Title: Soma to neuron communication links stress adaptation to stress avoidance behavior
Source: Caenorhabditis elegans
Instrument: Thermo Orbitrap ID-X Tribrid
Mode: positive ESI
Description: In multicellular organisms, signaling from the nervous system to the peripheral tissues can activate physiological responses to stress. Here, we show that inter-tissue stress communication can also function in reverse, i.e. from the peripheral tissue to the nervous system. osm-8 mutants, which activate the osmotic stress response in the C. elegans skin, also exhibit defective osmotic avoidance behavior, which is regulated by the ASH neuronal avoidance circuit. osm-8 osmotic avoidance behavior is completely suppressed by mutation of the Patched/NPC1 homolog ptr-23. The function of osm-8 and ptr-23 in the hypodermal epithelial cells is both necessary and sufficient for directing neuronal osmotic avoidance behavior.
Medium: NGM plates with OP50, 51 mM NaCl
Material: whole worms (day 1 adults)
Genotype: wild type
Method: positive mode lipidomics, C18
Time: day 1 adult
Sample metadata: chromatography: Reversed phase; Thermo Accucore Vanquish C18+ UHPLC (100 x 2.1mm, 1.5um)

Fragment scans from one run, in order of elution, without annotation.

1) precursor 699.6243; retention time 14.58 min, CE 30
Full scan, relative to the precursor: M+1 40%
m/z;Height
94.3166;8911
112.3791;10000
219.4639;8916
297.3739;9595

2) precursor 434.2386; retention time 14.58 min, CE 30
m/z;Height
60.0590;10000
71.0919;9707
88.1124;9326
182.9653;8198
349.9983;9556
382.1497;8086

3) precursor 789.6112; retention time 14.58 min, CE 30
m/z;Height
87.9063;875
102.0548;3176
133.0862;1116
184.0728;5410
250.2506;1273
268.2643;4607
286.2761;1300
342.3332;1005
591.5292;1310
592.5713;2295
610.5773;10000

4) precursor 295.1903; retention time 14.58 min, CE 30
m/z;Height
54.4245;7395
62.1454;10000
64.4038;7166
112.7929;7362
123.0801;9696
139.6289;6818
145.4931;7868

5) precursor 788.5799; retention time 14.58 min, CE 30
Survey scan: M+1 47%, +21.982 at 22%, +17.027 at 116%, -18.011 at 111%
m/z;Height
95.0857;379
97.1012;402
102.0547;10000
109.1018;321
135.1170;345
159.1050;352
184.0731;8711
185.0763;1891
185.0952;338
186.0776;745
247.8222;317
307.3005;740
339.2903;1207
352.3211;2303

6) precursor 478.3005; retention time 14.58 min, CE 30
m/z;Height
74.6084;1777
75.3497;1683
80.6093;1615
81.3450;1793
88.1119;10000
95.3625;1792
185.9192;1835

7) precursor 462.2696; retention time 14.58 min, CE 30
m/z;Height
53.6628;9468
61.0703;9214
74.1966;9688
76.7075;9282
88.1117;10000
100.8051;9492

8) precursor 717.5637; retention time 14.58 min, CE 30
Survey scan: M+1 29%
m/z;Height
81.0705;4143
242.8279;4482
445.2878;3984
576.5434;10000
577.5182;7412

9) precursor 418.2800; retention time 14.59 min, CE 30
m/z;Height
55.3105;8540
60.5484;7856
65.6820;7578
160.0035;7397
163.5019;9824
178.3690;7710
190.6681;10000
195.7402;9341

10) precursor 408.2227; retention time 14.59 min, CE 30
m/z;Height
66.0059;7705
113.0592;9062
196.1588;10000
327.2999;7632

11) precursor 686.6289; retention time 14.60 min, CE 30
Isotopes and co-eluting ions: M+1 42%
m/z;Height
79.0001;10000
86.0304;8683
259.9769;8570

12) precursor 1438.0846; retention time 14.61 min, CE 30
m/z;Height
184.0733;391
265.2545;421
327.2910;436
361.8669;398
373.3996;332
427.8120;348
565.5178;8936
566.5229;635
591.5347;10000
592.5355;886
691.6426;377

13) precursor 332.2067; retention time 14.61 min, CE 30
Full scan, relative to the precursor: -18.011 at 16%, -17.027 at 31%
m/z;Height
54.0708;8940
76.6929;7212
89.4084;7363
126.9884;7046
166.4736;8306
169.0858;10000
253.4427;8105

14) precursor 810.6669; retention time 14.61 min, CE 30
m/z;Height
86.0963;311
120.9656;720
184.0731;10000
185.0765;2428
186.0775;1471
222.0135;3103

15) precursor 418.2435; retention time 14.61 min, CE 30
m/z;Height
52.0702;6079
88.1121;10000
101.9608;5933
180.1930;5557
203.8505;5562
226.8097;6094
226.8915;5420
407.1090;6499

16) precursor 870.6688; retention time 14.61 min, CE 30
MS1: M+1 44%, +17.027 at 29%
m/z;Height
97.0880;1646
184.0560;2085
184.0728;10000
328.9726;1846

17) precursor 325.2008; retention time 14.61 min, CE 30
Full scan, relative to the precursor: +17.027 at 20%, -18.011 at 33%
m/z;Height
52.6539;10000
257.5004;9663

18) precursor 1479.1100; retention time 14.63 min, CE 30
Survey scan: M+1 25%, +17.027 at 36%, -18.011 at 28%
m/z;Height
184.0733;10000
196.7701;2218
332.9527;2207
363.2277;2058
479.8003;2150
527.7253;2245
591.5355;3940
592.5396;9268
593.5447;5049
603.5355;4753
604.5397;6758
605.5428;6733
889.1450;2559

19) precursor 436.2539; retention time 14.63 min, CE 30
m/z;Height
71.0854;1355
99.0083;1041
125.0421;1040
149.0228;10000
167.0340;1343
246.0933;1087

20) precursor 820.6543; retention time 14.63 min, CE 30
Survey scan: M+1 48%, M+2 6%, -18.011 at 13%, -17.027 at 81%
m/z;Height
85.9691;307
86.0966;365
117.1594;375
184.0731;10000
262.7993;333
282.7666;442
337.7782;331
521.0377;353
556.9484;311
588.6923;341
591.5297;508
592.5399;1089
762.5983;434

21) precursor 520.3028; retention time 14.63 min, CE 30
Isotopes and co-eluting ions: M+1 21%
m/z;Height
60.9967;824
102.0547;10000
127.0050;949
185.9488;756
242.8347;898
300.3137;1033
335.7622;804
413.4749;807

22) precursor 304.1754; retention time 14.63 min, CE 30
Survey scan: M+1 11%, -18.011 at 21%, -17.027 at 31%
m/z;Height
80.6596;9590
102.0226;9683
139.8876;10000
255.4357;7974

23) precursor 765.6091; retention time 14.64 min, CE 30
m/z;Height
102.1277;660
184.0732;10000
185.0764;3359
186.0781;1825
340.3225;307
625.5201;484

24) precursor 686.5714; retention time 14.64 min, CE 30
m/z;Height
121.9078;9511
292.0099;10000
350.6517;8724
565.5362;9548

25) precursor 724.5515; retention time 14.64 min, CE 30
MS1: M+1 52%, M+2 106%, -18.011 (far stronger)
m/z;Height
84.5435;8252
94.8899;7700
110.2133;7588
121.1015;7847
405.2982;10000

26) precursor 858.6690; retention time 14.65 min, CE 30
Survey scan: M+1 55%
m/z;Height
184.0732;10000
800.6185;766

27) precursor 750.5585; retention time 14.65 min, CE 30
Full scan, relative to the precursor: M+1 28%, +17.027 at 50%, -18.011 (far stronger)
m/z;Height
79.5342;776
88.1119;10000
138.6527;722
139.3427;712
184.0721;892
423.5746;850

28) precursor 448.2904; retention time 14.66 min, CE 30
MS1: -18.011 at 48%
m/z;Height
88.1122;10000
100.9998;5024
131.8816;4617
213.8376;4734
298.9507;5811

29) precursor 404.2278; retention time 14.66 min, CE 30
m/z;Height
56.5540;6538
59.2022;6904
83.9907;5464
88.1119;10000
94.4811;6694
97.0189;5610

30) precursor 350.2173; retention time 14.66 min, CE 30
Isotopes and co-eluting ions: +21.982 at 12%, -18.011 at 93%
m/z;Height
54.0262;9136
54.0381;8364
246.0071;9941
264.0659;10000
342.3880;9497

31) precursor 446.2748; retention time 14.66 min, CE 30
m/z;Height
89.0887;8721
92.1463;10000
144.2415;7778
173.2341;9785
300.1869;9199

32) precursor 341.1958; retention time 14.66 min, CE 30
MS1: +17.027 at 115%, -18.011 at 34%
m/z;Height
58.7948;9941
83.8411;9424
111.5547;10000
313.9527;9717

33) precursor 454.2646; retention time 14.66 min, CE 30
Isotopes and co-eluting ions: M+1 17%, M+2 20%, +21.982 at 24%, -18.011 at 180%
m/z;Height
56.0307;9507
59.9034;10000
134.8932;9253
449.4535;8369

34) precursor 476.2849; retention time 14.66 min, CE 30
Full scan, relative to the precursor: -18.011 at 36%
m/z;Height
54.9830;9751
65.1800;9351
79.8430;8643
82.5264;10000
95.9358;8540

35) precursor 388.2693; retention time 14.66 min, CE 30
m/z;Height
61.4811;6753
88.1119;10000
125.5259;6157
204.5611;6997
266.2273;5972
306.7043;6274

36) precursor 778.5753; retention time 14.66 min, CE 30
m/z;Height
184.0733;10000
185.0768;3625
186.0773;2603
230.0499;542
361.2752;4626
578.0792;625
636.8831;589

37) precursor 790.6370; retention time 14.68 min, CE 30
m/z;Height
102.0545;3955
184.0732;10000
185.0775;1337
198.1357;1307
242.1394;1278
405.4849;1241
610.5773;2263

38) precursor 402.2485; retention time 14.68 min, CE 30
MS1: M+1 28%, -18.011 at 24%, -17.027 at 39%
m/z;Height
51.5051;8862
56.1811;9360
87.9588;8511
352.5022;10000

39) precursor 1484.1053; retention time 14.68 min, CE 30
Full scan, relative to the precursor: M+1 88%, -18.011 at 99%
m/z;Height
196.0888;699
361.2723;7441
362.2792;2512
392.2931;1155
558.8113;754
591.5361;10000
592.5398;7852
611.9923;771
917.7049;762
1392.1343;785

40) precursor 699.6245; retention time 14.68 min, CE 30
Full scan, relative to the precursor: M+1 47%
m/z;Height
85.5080;9004
86.2509;8428
100.2417;9155
101.0865;9116
228.4457;8242
258.5362;7798
312.2986;9375
319.4162;10000

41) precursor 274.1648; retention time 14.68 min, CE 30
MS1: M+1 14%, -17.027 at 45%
m/z;Height
88.5779;10000

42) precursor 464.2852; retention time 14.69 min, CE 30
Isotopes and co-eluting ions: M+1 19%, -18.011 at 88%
m/z;Height
53.0742;10000
157.0869;9072
163.1039;9038

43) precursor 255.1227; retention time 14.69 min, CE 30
m/z;Height
74.1736;9556
77.3328;9214
90.0245;10000
118.3529;9829
199.2709;8804
206.7235;8975

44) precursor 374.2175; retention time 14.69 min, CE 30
m/z;Height
57.9582;9336
71.9447;9287
157.8413;9028
245.9040;10000

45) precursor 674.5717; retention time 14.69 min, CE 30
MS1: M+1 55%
m/z;Height
72.5727;9331
101.6118;8896
194.5553;9463
206.1928;10000

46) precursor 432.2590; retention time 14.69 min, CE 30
m/z;Height
128.9627;10000
180.0073;7993
237.8245;9023
267.0751;8174

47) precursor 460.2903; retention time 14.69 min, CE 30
m/z;Height
59.0489;6670
81.9439;7290
159.0651;10000
236.1246;5576
285.2325;5933
383.3136;6777

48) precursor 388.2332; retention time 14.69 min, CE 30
m/z;Height
64.0092;9839
73.9825;10000
87.9260;8521
146.2306;8599
248.3243;8535

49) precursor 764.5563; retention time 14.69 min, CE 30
m/z;Height
146.9818;731
184.0730;10000
185.0764;2439
186.0775;714
640.5384;348

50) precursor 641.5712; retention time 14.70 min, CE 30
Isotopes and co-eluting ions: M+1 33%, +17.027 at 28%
m/z;Height
85.1023;6396
102.0624;6650
109.1026;6665
113.0597;10000

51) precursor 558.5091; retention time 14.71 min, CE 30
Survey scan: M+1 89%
m/z;Height
198.0289;9536
205.7653;10000
226.0870;9375
294.8037;8750

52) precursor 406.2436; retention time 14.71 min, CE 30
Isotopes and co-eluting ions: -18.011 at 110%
m/z;Height
144.4385;10000
159.0648;7856
271.9337;8872

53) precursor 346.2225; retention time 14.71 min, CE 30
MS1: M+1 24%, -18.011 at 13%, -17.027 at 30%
m/z;Height
58.3212;8760
60.3986;8916
65.6115;9165
74.6148;8086
115.9015;10000
125.7235;8794
228.3152;9639
247.2427;8672
322.9695;9482

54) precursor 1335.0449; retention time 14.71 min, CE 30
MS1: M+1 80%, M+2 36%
m/z;Height
182.2707;8936
326.9232;10000
329.5424;7798
519.1105;7920
954.0320;7744

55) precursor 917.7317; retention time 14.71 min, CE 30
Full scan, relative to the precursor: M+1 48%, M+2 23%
m/z;Height
184.0730;10000
300.0147;392
301.0153;317
504.3460;467
518.3583;346
800.6243;764

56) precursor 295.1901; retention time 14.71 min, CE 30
m/z;Height
88.0304;10000
94.6100;9717
187.7323;9990

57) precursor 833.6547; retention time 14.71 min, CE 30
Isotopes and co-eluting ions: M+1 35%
m/z;Height
102.1278;1591
184.0731;10000
185.0784;1321
260.0628;1316

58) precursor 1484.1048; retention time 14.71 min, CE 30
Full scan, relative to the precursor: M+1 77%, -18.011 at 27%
m/z;Height
184.0740;2812
258.2553;2362
361.2740;6631
591.5381;5430
592.5355;10000
593.5444;3738
731.7318;2247
1376.3850;2563

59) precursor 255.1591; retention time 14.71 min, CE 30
m/z;Height
51.5157;10000
53.0057;9302
74.4295;8726
92.7823;8853

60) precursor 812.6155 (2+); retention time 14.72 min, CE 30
m/z;Height
184.0731;10000
639.5297;315
763.5219;416
812.6182;343
822.6045;372
823.6020;396

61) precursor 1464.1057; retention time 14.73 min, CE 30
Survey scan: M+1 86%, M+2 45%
m/z;Height
392.3087;1610
402.1893;1749
591.5342;10000
592.5353;7988

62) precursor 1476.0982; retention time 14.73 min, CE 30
m/z;Height
184.0742;2517
300.2042;1193
386.4619;1142
591.5368;10000
592.5389;8989
603.5368;9331
604.5370;9351
909.3024;1187

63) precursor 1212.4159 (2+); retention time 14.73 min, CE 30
m/z;Height
184.0732;10000
504.3431;1141
518.3585;1025
538.6251;639
617.5533;1014
639.5261;1329
640.5422;892
763.5274;1255
764.5301;1010
800.6096;1365
801.6156;780
822.5916;2769
823.6030;2003
824.5936;801

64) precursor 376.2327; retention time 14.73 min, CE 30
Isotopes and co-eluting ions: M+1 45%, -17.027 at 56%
m/z;Height
51.4002;8345
118.2939;10000
133.9991;8745
237.5197;9155

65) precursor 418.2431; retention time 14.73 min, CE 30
m/z;Height
67.2667;8247
70.8058;10000
80.2794;8486
100.0292;8457
151.3107;8838
285.9152;8613

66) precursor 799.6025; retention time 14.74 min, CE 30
m/z;Height
86.0962;314
184.0733;10000

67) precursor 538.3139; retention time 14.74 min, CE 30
m/z;Height
68.8531;7935
74.2948;10000
110.6707;8374
148.3412;9941
417.3666;9780
462.0942;7979

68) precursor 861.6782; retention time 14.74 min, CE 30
m/z;Height
91.8808;1978
184.0741;10000
185.0773;2922
661.1728;2073

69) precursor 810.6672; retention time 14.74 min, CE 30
m/z;Height
143.1453;606
146.9823;1178
184.0731;10000
185.0764;918
557.8984;648
639.5341;1295
763.5283;844

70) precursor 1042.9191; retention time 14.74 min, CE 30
m/z;Height
111.8655;8516
121.1268;8193
177.1845;9009
180.1096;9185
477.2921;9097
686.0239;10000

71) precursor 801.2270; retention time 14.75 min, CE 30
m/z;Height
184.0732;10000
185.0763;442

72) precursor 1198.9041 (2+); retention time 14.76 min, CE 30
m/z;Height
184.0731;10000
318.7505;1282
383.0314;1328
620.1506;1404
822.6030;3000
1411.9907;1492
1779.0304;1702

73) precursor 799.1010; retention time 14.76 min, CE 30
m/z;Height
86.0962;438
184.0731;10000

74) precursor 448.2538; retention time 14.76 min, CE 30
m/z;Height
53.3538;8940
70.0967;10000
122.7788;8833
251.5265;8179
344.0400;9336

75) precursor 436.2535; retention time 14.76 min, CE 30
m/z;Height
77.0320;7959
149.0234;10000
405.2024;7461
425.1616;7153

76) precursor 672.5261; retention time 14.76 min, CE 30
m/z;Height
74.5568;5605
75.1995;5684
96.8506;6470
120.3395;6196
133.0855;10000
192.7801;5811
206.3072;5942

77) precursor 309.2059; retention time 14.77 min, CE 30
m/z;Height
57.9279;9810
69.3607;10000
157.8675;9155
207.4465;8911

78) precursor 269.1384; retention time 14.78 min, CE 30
m/z;Height
59.9526;9536
63.8063;9541
72.9361;9062
100.3412;9648
128.6235;10000
186.5032;9307
258.1627;9653

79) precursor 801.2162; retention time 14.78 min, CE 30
m/z;Height
184.0732;10000
185.0764;449

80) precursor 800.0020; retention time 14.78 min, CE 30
m/z;Height
184.0733;10000

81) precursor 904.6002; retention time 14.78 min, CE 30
m/z;Height
146.9818;10000
169.8038;3491
173.0250;3530
184.0736;7632
251.0342;3594
505.6725;3103
639.5349;6973
735.8087;3054
763.5313;6724
822.5938;7373

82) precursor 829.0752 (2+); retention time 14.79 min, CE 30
m/z;Height
184.0733;10000
185.0761;1538
504.3474;3213
518.3637;2325
561.1345;724
612.1778;664
1070.5427;720
1110.9584;830

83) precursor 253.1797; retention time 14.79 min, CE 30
m/z;Height
66.5174;10000
70.2839;7437
99.9295;9111
230.1980;9604

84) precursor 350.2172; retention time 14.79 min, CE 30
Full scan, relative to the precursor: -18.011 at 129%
m/z;Height
59.0399;9014
209.2049;8892
246.9231;9624
291.1584;10000

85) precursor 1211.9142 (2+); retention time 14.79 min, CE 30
m/z;Height
184.0725;10000
185.0773;1908
823.6085;2013

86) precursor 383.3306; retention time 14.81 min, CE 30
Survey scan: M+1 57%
m/z;Height
51.0291;1791
130.6598;1630
232.0061;1715
383.3299;10000

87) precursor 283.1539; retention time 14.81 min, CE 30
m/z;Height
50.2242;8003
85.7394;9917
87.0770;10000

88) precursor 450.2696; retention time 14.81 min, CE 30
m/z;Height
86.0533;7578
88.1117;9385
261.9275;9106
271.8927;9233
297.3669;10000

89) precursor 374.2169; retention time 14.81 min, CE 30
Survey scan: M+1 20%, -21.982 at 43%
m/z;Height
72.9241;10000
75.9905;8320
272.0027;9224
350.0361;8354

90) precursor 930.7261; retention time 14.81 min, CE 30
m/z;Height
133.7689;1699
184.0720;10000

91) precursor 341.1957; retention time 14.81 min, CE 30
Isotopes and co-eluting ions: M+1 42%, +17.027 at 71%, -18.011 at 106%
m/z;Height
112.2400;9585
124.9180;10000
